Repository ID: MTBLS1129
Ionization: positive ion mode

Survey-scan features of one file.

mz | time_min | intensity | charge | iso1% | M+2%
413.784 | 6.96 | 3.8e3 | - | - | -
478.328 | 6.96 | 1.3e4 | 1 | 23 | -
261.130 | 6.96 | 5.0e3 | - | - | -
197.916 | 6.96 | 2.9e3 | - | - | -
201.975 | 6.96 | 2.8e3 | - | - | -
605.552 | 6.97 | 6.2e3 | - | - | -
413.275 | 6.97 | 6.1e3 | - | - | -
450.291 | 6.97 | 5.6e3 | 1 | 21 | -
371.765 | 6.97 | 5.4e3 | - | - | -
400.275 | 6.97 | 4.9e3 | 2 | 48 | -
229.139 | 6.97 | 4.5e3 | - | - | -
410.762 | 6.97 | 2.7e3 | 2 | 35 | -
309.204 | 6.97 | 8.0e3 | 1 | 15 | -
125.086 | 6.97 | 7.1e3 | - | - | -
413.272 | 6.97 | 6.3e3 | - | - | -
217.104 | 6.97 | 6.0e3 | - | - | -
297.240 | 6.97 | 3.4e3 | - | - | -
428.333 | 6.97 | 3.3e3 | - | - | -
762.586 | 6.98 | 4.9e3 | - | - | -
117.959 | 6.98 | 3.4e3 | - | - | -
238.943 | 6.98 | 3.1e3 | - | - | -
480.405 | 6.98 | 1.4e4 | 1 | 32 | -
343.285 | 6.98 | 6.3e3 | - | - | -
367.321 | 6.98 | 3.7e3 | - | - | -
166.101 | 6.98 | 2.9e3 | - | - | -
508.338 | 6.99 | 6.2e3 | - | - | -
445.339 | 6.99 | 3.0e3 | - | - | -
448.290 | 7.00 | 1.2e4 | - | - | -
285.241 | 7.00 | 1.1e4 | 1 | 19 | -
441.188 | 7.00 | 8.5e3 | 1 | 26 | -
546.483 | 7.00 | 5.2e3 | - | - | -
516.350 | 7.00 | 4.3e3 | - | - | -
387.203 | 7.00 | 3.7e3 | - | - | -
425.424 | 7.00 | 3.6e3 | - | - | -
804.548 | 7.00 | 1.6e4 | 1 | 30 | -
828.550 | 7.00 | 1.3e4 | - | - | -
867.542 | 7.00 | 1.2e4 | 1 | 44 | -
752.518 | 7.00 | 1.2e4 | - | - | -
778.534 | 7.00 | 8.9e3 | 1 | 37 | -
572.367 | 7.00 | 8.1e3 | - | - | -
781.551 | 7.00 | 7.3e3 | - | - | -
754.534 | 7.00 | 7.2e3 | 1 | 38 | -
798.543 | 7.00 | 5.8e3 | - | - | -
854.563 | 7.00 | 5.8e3 | 1 | 43 | -
628.381 | 7.00 | 4.6e3 | 1 | 27 | -
329.158 | 7.00 | 4.6e3 | - | - | -
620.196 | 7.00 | 4.2e3 | 1 | 40 | 56
768.577 | 7.00 | 4.2e3 | - | - | -
605.246 | 7.00 | 3.9e3 | - | - | -
589.178 | 7.00 | 3.0e3 | - | - | -
895.573 | 7.00 | 2.9e3 | - | - | -
666.471 | 7.00 | 2.7e3 | - | - | -
338.345 | 7.01 | 1.2e4 | - | - | -
550.387 | 7.02 | 1.3e4 | 1 | 27 | -
270.144 | 7.02 | 7.7e3 | - | - | -
583.267 | 7.02 | 7.5e3 | 1 | 26 | -
588.258 | 7.02 | 7.0e3 | - | - | -
302.616 | 7.02 | 6.9e3 | 2 | 32 | -
411.763 | 7.02 | 6.0e3 | 2 | 38 | -
893.558 | 7.02 | 5.0e3 | 1 | 44 | -
279.612 | 7.02 | 4.9e3 | - | - | -
403.230 | 7.02 | 4.3e3 | - | - | -
495.238 | 7.02 | 4.1e3 | - | - | -
812.607 | 7.02 | 3.9e3 | - | - | -
640.425 | 7.02 | 3.6e3 | 2 | 87 | -
311.603 | 7.02 | 2.8e3 | - | - | -
678.503 | 7.02 | 2.7e3 | - | - | -
520.771 | 7.02 | 1.1e4 | - | - | -
512.282 | 7.02 | 1.0e4 | 2 | 75 | -
529.254 | 7.02 | 8.8e3 | 2 | 56 | -
807.575 | 7.02 | 7.4e3 | - | - | -
262.633 | 7.02 | 5.0e3 | - | - | -
270.625 | 7.02 | 4.9e3 | - | - | -
752.939 | 7.02 | 4.8e3 | - | - | -
536.242 | 7.02 | 3.2e3 | - | - | -
501.529 | 7.02 | 3.2e3 | - | - | -
399.217 | 7.02 | 3.0e3 | - | - | -
611.920 | 7.02 | 3.0e3 | 2 | 69 | -
551.385 | 7.02 | 2.8e3 | - | - | -
518.255 | 7.03 | 1.7e4 | 1 | 19 | -
421.271 | 7.03 | 1.4e4 | 1 | 24 | -
760.929 | 7.03 | 1.3e4 | 2 | 82 | -
252.649 | 7.03 | 9.0e3 | 2 | 39 | -
940.531 | 7.03 | 7.7e3 | 1 | 43 | -
271.980 | 7.03 | 7.5e3 | - | - | -
459.218 | 7.03 | 7.1e3 | 1 | 23 | -
486.677 | 7.03 | 7.0e3 | - | - | -
958.541 | 7.03 | 6.4e3 | 1 | 47 | -
530.255 | 7.03 | 5.9e3 | 2 | 39 | -
487.914 | 7.03 | 5.7e3 | - | - | -
367.180 | 7.03 | 5.0e3 | 2 | 43 | -
291.138 | 7.03 | 4.3e3 | - | - | -
579.270 | 7.03 | 3.7e3 | - | - | -
281.151 | 7.03 | 3.7e3 | - | - | -
769.911 | 7.03 | 3.6e3 | 2 | 80 | -
744.577 | 7.03 | 3.4e3 | 1 | 51 | -
273.975 | 7.03 | 2.8e3 | - | - | -
985.611 | 7.03 | 2.1e4 | 1 | 57 | 24
500.244 | 7.03 | 1.5e4 | - | - | -
261.650 | 7.03 | 1.5e4 | 2 | 30 | -
290.139 | 7.03 | 1.0e4 | - | - | -
273.667 | 7.03 | 9.3e3 | - | - | -
443.251 | 7.03 | 5.7e3 | - | - | -
503.290 | 7.03 | 5.5e3 | 2 | 34 | -
485.152 | 7.03 | 5.0e3 | - | - | -
781.949 | 7.04 | 6.1e3 | 2 | 88 | -
491.793 | 7.04 | 3.5e3 | 2 | 54 | -
773.962 | 7.04 | 2.8e3 | 2 | 83 | -
514.332 | 7.05 | 1.7e4 | 2 | 69 | -
531.308 | 7.05 | 9.6e3 | 2 | 62 | -
515.341 | 7.05 | 6.7e3 | - | - | -
177.956 | 7.05 | 4.3e3 | - | - | -
533.811 | 7.05 | 2.7e3 | - | - | -
532.805 | 7.05 | 2.7e3 | - | - | -
442.389 | 7.05 | 1.4e4 | 1 | 27 | -
184.072 | 7.05 | 1.2e4 | - | - | -
795.491 | 7.05 | 3.1e3 | 2 | 56 | -
541.295 | 7.06 | 8.7e3 | 2 | 55 | -
294.188 | 7.06 | 8.3e3 | 2 | 47 | -
627.469 | 7.06 | 8.2e3 | 1 | 36 | -
468.437 | 7.06 | 8.0e3 | 1 | 29 | -
526.174 | 7.06 | 5.9e3 | - | - | -
283.175 | 7.06 | 5.1e3 | - | - | -
283.661 | 7.06 | 4.7e3 | - | - | -
370.365 | 7.06 | 4.0e3 | - | - | -
805.027 | 7.06 | 3.5e3 | 1 | 53 | -
289.647 | 7.06 | 3.0e3 | - | - | -
388.203 | 7.06 | 2.9e3 | - | - | -
808.028 | 7.06 | 2.9e3 | - | - | -
510.774 | 7.06 | 2.7e3 | - | - | -
646.277 | 7.06 | 1.7e4 | 1 | 46 | 17
530.377 | 7.06 | 1.0e4 | - | - | -
552.330 | 7.06 | 6.2e3 | 2 | 53 | -
311.162 | 7.06 | 5.3e3 | - | - | -
303.191 | 7.06 | 5.3e3 | 2 | 44 | -
535.354 | 7.06 | 5.0e3 | 2 | 108 | -
291.645 | 7.06 | 4.7e3 | - | - | -
454.383 | 7.06 | 3.8e3 | - | - | -
312.163 | 7.06 | 3.1e3 | - | - | -
272.656 | 7.06 | 3.0e3 | - | - | -
744.587 | 7.06 | 2.9e3 | - | - | -
553.318 | 7.06 | 2.7e3 | - | - | -
290.665 | 7.07 | 2.1e4 | 2 | 26 | -
323.638 | 7.07 | 1.0e4 | 2 | 36 | -
592.346 | 7.07 | 7.1e3 | 1 | 40 | 22
735.422 | 7.07 | 5.2e3 | 1 | 44 | -
554.331 | 7.07 | 4.0e3 | 2 | 89 | -
604.304 | 7.07 | 2.6e3 | - | - | -
625.313 | 7.07 | 9.6e3 | - | - | -
614.336 | 7.07 | 6.0e3 | 1 | 30 | -
626.302 | 7.07 | 5.9e3 | 1 | 28 | -
332.624 | 7.07 | 5.0e3 | 2 | 40 | -
315.650 | 7.07 | 4.5e3 | 2 | 47 | -
630.301 | 7.07 | 4.1e3 | - | - | -
467.297 | 7.08 | 5.0e3 | - | - | -
600.402 | 7.08 | 3.7e3 | - | - | -
383.280 | 7.08 | 3.1e3 | - | - | -
372.274 | 7.08 | 2.6e3 | - | - | -
355.282 | 7.09 | 1.7e4 | 1 | 25 | -
427.303 | 7.09 | 3.9e3 | - | - | -
362.234 | 7.09 | 3.2e3 | - | - | -
214.918 | 7.10 | 8.9e3 | - | - | -
82.014 | 7.10 | 2.8e3 | - | - | -
724.529 | 7.11 | 5.0e3 | - | - | -
128.018 | 7.11 | 3.8e3 | - | - | -
166.107 | 7.11 | 3.0e3 | - | - | -
214.915 | 7.11 | 8.0e3 | - | - | -
429.320 | 7.11 | 2.7e3 | - | - | -
124.958 | 7.11 | 2.7e3 | - | - | -
143.995 | 7.12 | 5.7e3 | - | - | -
359.243 | 7.12 | 2.9e3 | - | - | -
503.245 | 7.13 | 6.6e3 | - | - | -
297.238 | 7.13 | 4.7e3 | - | - | -
475.282 | 7.13 | 3.7e3 | - | - | -
273.646 | 7.13 | 1.3e4 | 2 | 29 | -
367.318 | 7.13 | 1.0e4 | 1 | 26 | -
490.331 | 7.13 | 9.8e3 | - | - | -
508.567 | 7.13 | 4.0e3 | - | - | -
337.105 | 7.13 | 3.9e3 | - | - | -
445.336 | 7.13 | 3.0e3 | - | - | -
833.592 | 7.13 | 2.8e3 | - | - | -
454.392 | 7.14 | 3.2e3 | - | - | -
359.238 | 7.14 | 2.9e3 | - | - | -
311.248 | 7.14 | 1.6e4 | - | - | -
487.236 | 7.14 | 1.5e4 | 1 | 28 | -
441.238 | 7.14 | 9.1e3 | 1 | 25 | -
367.193 | 7.14 | 8.6e3 | 1 | 20 | -
385.279 | 7.14 | 5.6e3 | - | - | -
312.242 | 7.14 | 4.0e3 | - | - | -
425.478 | 7.14 | 3.4e3 | - | - | -
454.385 | 7.14 | 2.8e3 | - | - | -
237.219 | 7.15 | 6.8e3 | - | - | -
385.272 | 7.15 | 5.9e3 | 1 | 32 | -
217.104 | 7.15 | 5.7e3 | - | - | -
634.335 | 7.15 | 5.2e3 | 1 | 38 | -
744.563 | 7.15 | 4.1e3 | - | - | -
293.225 | 7.15 | 3.3e3 | 1 | 27 | -
422.760 | 7.15 | 2.9e3 | 1 | 37 | -
550.623 | 7.15 | 8.4e3 | - | - | -
344.260 | 7.15 | 7.3e3 | 1 | 22 | 14
184.110 | 7.15 | 6.7e3 | - | - | -
329.267 | 7.15 | 6.4e3 | 1 | 22 | -
339.288 | 7.15 | 4.4e3 | - | - | -
495.808 | 7.15 | 3.1e3 | - | - | -
280.095 | 7.15 | 3.0e3 | - | - | -
351.251 | 7.15 | 2.7e3 | - | - | -
383.275 | 7.16 | 3.1e3 | - | - | -
471.332 | 7.16 | 2.8e3 | - | - | -
219.210 | 7.16 | 2.7e3 | - | - | -
450.304 | 7.16 | 6.3e3 | - | - | -
428.333 | 7.16 | 4.6e3 | 1 | 36 | -
124.961 | 7.16 | 3.0e3 | - | - | -
601.516 | 7.16 | 2.7e3 | - | - | -
706.523 | 7.17 | 5.8e3 | 1 | 38 | -
362.241 | 7.17 | 3.2e3 | - | - | -
379.284 | 7.17 | 1.4e4 | - | - | -
371.766 | 7.17 | 4.8e3 | - | - | -
261.130 | 7.17 | 4.7e3 | - | - | -
229.142 | 7.17 | 4.6e3 | - | - | -
400.272 | 7.17 | 4.6e3 | - | - | -
201.975 | 7.17 | 2.6e3 | - | - | -
507.277 | 7.17 | 2.6e3 | - | - | -
133.063 | 7.18 | 4.2e3 | - | - | -
605.547 | 7.18 | 6.8e3 | - | - | -
218.151 | 7.18 | 2.6e3 | - | - | -
343.789 | 7.19 | 3.5e3 | - | - | -
409.293 | 7.19 | 3.0e3 | - | - | -
413.788 | 7.19 | 3.5e3 | - | - | -
578.518 | 7.19 | 3.1e3 | - | - | -
325.199 | 7.20 | 5.8e3 | 1 | 34 | 34
347.194 | 7.20 | 3.6e3 | - | - | -
506.488 | 7.20 | 2.9e3 | - | - | -
409.163 | 7.20 | 2.8e3 | - | - | -
359.150 | 7.20 | 9.7e3 | 1 | 27 | -
357.145 | 7.20 | 4.4e3 | - | - | -
824.554 | 7.20 | 3.9e3 | 1 | 39 | 41
285.221 | 7.21 | 1.4e4 | 1 | 17 | -
867.541 | 7.21 | 1.3e4 | 1 | 44 | -
854.564 | 7.21 | 7.4e3 | 1 | 48 | 25
893.554 | 7.21 | 6.9e3 | 1 | 45 | 46
388.393 | 7.21 | 6.5e3 | 1 | 37 | -
779.539 | 7.21 | 5.6e3 | - | - | -
267.210 | 7.21 | 4.9e3 | - | - | -
632.430 | 7.21 | 3.8e3 | - | - | -
766.568 | 7.21 | 3.7e3 | - | - | -
422.727 | 7.21 | 3.6e3 | - | - | -
604.204 | 7.21 | 2.9e3 | - | - | -
512.308 | 7.21 | 4.1e3 | - | - | -
383.280 | 7.21 | 3.2e3 | - | - | -
666.477 | 7.21 | 3.0e3 | - | - | -
604.428 | 7.21 | 2.9e3 | 2 | 65 | -
836.606 | 7.21 | 2.9e3 | - | - | -
802.513 | 7.21 | 2.7e3 | - | - | -
244.654 | 7.22 | 7.3e3 | - | - | -
300.288 | 7.22 | 7.0e3 | - | - | -
751.388 | 7.22 | 5.6e3 | 1 | 42 | -
552.294 | 7.22 | 3.9e3 | - | - | -
504.779 | 7.22 | 3.3e3 | - | - | -
259.166 | 7.22 | 3.2e3 | - | - | -
479.243 | 7.22 | 3.1e3 | - | - | -
955.633 | 7.22 | 2.9e3 | - | - | -
443.226 | 7.22 | 2.8e3 | - | - | -
831.566 | 7.22 | 2.8e3 | - | - | -
514.266 | 7.22 | 2.8e3 | 2 | 80 | -
488.538 | 7.22 | 1.9e4 | - | - | -
467.941 | 7.22 | 1.7e4 | - | - | -
484.250 | 7.22 | 1.4e4 | - | - | -
425.303 | 7.22 | 1.4e4 | 1 | 21 | -
524.254 | 7.22 | 1.3e4 | - | - | -
931.647 | 7.22 | 1.2e4 | 1 | 49 | -
478.327 | 7.22 | 1.1e4 | - | - | -
477.313 | 7.22 | 1.1e4 | 2 | 58 | -
971.608 | 7.22 | 1.0e4 | 1 | 36 | 23
265.166 | 7.22 | 8.1e3 | 2 | 43 | -
502.259 | 7.22 | 7.8e3 | 1 | 22 | -
567.274 | 7.22 | 6.2e3 | - | - | -
833.582 | 7.22 | 6.0e3 | - | - | -
987.567 | 7.22 | 6.0e3 | 1 | 48 | 72
953.620 | 7.22 | 5.2e3 | 1 | 56 | -
991.580 | 7.22 | 4.1e3 | 1 | 46 | -
525.266 | 7.22 | 3.9e3 | - | - | -
975.607 | 7.22 | 3.9e3 | - | - | -
469.111 | 7.22 | 3.8e3 | - | - | -
478.820 | 7.22 | 3.7e3 | - | - | -
563.278 | 7.22 | 3.0e3 | - | - | -
736.940 | 7.22 | 2.8e3 | - | - | -
909.542 | 7.22 | 2.7e3 | - | - | -
969.594 | 7.23 | 1.8e4 | 1 | 51 | -
392.291 | 7.23 | 1.5e4 | 1 | 22 | -
337.272 | 7.23 | 1.4e4 | 1 | 23 | -
263.237 | 7.23 | 9.4e3 | - | - | -
429.780 | 7.23 | 7.9e3 | 2 | 42 | -
534.301 | 7.23 | 7.2e3 | 1 | 40 | -
423.290 | 7.23 | 7.0e3 | 1 | 22 | -
245.227 | 7.23 | 5.2e3 | - | - | -
262.633 | 7.23 | 4.6e3 | - | - | -
716.590 | 7.23 | 3.8e3 | 1 | 59 | -
926.551 | 7.23 | 3.8e3 | 1 | 42 | 48
513.267 | 7.23 | 3.5e3 | - | - | -
271.613 | 7.23 | 3.4e3 | - | - | -
500.431 | 7.23 | 3.0e3 | - | - | -
447.282 | 7.24 | 9.2e3 | - | - | -
546.344 | 7.24 | 6.6e3 | - | - | -
282.140 | 7.24 | 6.2e3 | - | - | -
423.282 | 7.24 | 5.6e3 | - | - | -
747.596 | 7.24 | 3.2e3 | - | - | -
603.921 | 7.24 | 2.7e3 | - | - | -
463.249 | 7.24 | 1.7e4 | 1 | 23 | 10
728.564 | 7.24 | 2.9e3 | - | - | -
441.781 | 7.25 | 1.2e4 | 2 | 49 | -
507.327 | 7.25 | 5.5e3 | 2 | 56 | -
733.401 | 7.25 | 4.7e3 | 1 | 39 | -
508.607 | 7.25 | 3.2e3 | - | - | -
536.309 | 7.25 | 2.8e3 | - | - | -
274.673 | 7.25 | 1.3e4 | - | - | -
273.667 | 7.25 | 7.6e3 | - | - | -
510.623 | 7.25 | 5.6e3 | - | - | -
779.534 | 7.25 | 4.4e3 | - | - | -
868.550 | 7.25 | 4.2e3 | 1 | 31 | -
473.297 | 7.25 | 4.1e3 | - | - | -
702.541 | 7.25 | 2.7e3 | - | - | -
287.236 | 7.26 | 1.3e4 | - | - | -
273.663 | 7.26 | 7.8e3 | - | - | -
167.986 | 7.26 | 3.9e3 | - | - | -
666.470 | 7.26 | 2.6e3 | - | - | -
282.635 | 7.26 | 1.2e4 | - | - | -
417.231 | 7.26 | 2.7e3 | - | - | -
485.111 | 7.27 | 8.9e3 | 1 | 41 | 26
275.172 | 7.27 | 3.8e3 | - | - | -
709.491 | 7.27 | 3.4e3 | - | - | -
445.119 | 7.27 | 3.1e3 | - | - | -
374.303 | 7.27 | 3.0e3 | - | - | -
341.304 | 7.27 | 1.9e4 | 1 | 22 | -
534.373 | 7.27 | 4.0e3 | - | - | -
104.106 | 7.28 | 1.5e4 | - | - | -
564.262 | 7.28 | 1.1e4 | 1 | 32 | -
582.232 | 7.28 | 3.5e3 | - | - | -
335.148 | 7.28 | 3.6e3 | - | - | -
549.298 | 7.29 | 7.8e3 | - | - | -
317.179 | 7.29 | 6.0e3 | - | - | -
217.104 | 7.29 | 5.9e3 | - | - | -
496.339 | 7.29 | 4.0e3 | - | - | -
197.173 | 7.30 | 1.6e4 | - | - | -
570.274 | 7.30 | 4.0e3 | - | - | -
406.268 | 7.30 | 3.6e3 | - | - | -
124.959 | 7.30 | 2.6e3 | - | - | -
751.411 | 7.30 | 8.3e3 | - | - | -
413.786 | 7.30 | 2.8e3 | - | - | -
265.650 | 7.31 | 6.9e3 | - | - | -
340.394 | 7.31 | 6.6e3 | - | - | -
301.074 | 7.31 | 5.0e3 | - | - | -
744.565 | 7.31 | 5.7e3 | - | - | -
516.339 | 7.31 | 4.3e3 | - | - | -
487.247 | 7.31 | 3.7e3 | - | - | -
492.572 | 7.32 | 7.5e3 | - | - | -
515.339 | 7.32 | 6.4e3 | - | - | -
508.431 | 7.32 | 4.9e3 | 1 | 38 | -
383.274 | 7.32 | 3.4e3 | - | - | -
530.294 | 7.32 | 3.4e3 | - | - | -
280.098 | 7.32 | 3.3e3 | - | - | -
189.127 | 7.32 | 6.9e3 | - | - | -
166.104 | 7.32 | 3.7e3 | - | - | -
411.202 | 7.32 | 3.3e3 | - | - | -
734.582 | 7.32 | 3.1e3 | - | - | -
320.330 | 7.32 | 2.8e3 | - | - | -
442.786 | 7.32 | 2.7e3 | - | - | -
374.260 | 7.33 | 1.1e4 | 2 | 56 | -
189.132 | 7.33 | 7.5e3 | 2 | 41 | -
423.257 | 7.33 | 7.0e3 | 1 | 35 | -
206.106 | 7.33 | 5.9e3 | 2 | 31 | -
456.226 | 7.33 | 5.7e3 | - | - | -
558.391 | 7.33 | 4.1e3 | - | - | -
207.103 | 7.33 | 2.7e3 | - | - | -
459.773 | 7.33 | 2.6e3 | - | - | -
319.194 | 7.33 | 9.2e3 | 1 | 17 | -
534.390 | 7.33 | 6.7e3 | 1 | 25 | -
548.406 | 7.33 | 4.7e3 | 1 | 29 | -
393.231 | 7.33 | 4.6e3 | - | - | -
265.253 | 7.33 | 3.3e3 | - | - | -
539.161 | 7.33 | 2.9e3 | - | - | -
536.407 | 7.34 | 2.0e4 | - | - | -
460.273 | 7.34 | 3.7e3 | - | - | -
559.385 | 7.34 | 3.3e3 | - | - | -
576.908 | 7.34 | 2.7e3 | - | - | -
427.284 | 7.35 | 1.6e4 | - | - | -
222.129 | 7.35 | 3.0e3 | - | - | -
217.107 | 7.35 | 5.5e3 | - | - | -
400.273 | 7.35 | 4.3e3 | - | - | -
407.276 | 7.36 | 3.7e3 | - | - | -
344.260 | 7.36 | 1.1e4 | 1 | 21 | 14
425.213 | 7.36 | 4.2e3 | - | - | -
311.253 | 7.36 | 3.6e3 | - | - | -
326.304 | 7.37 | 6.2e3 | 1 | 21 | -
166.106 | 7.37 | 4.0e3 | - | - | -
362.237 | 7.37 | 3.4e3 | - | - | -
186.980 | 7.37 | 3.4e3 | - | - | -
629.547 | 7.37 | 2.8e3 | - | - | -
236.070 | 7.37 | 2.8e3 | - | - | -
343.287 | 7.37 | 1.0e4 | - | - | -
383.203 | 7.37 | 3.6e3 | - | - | -
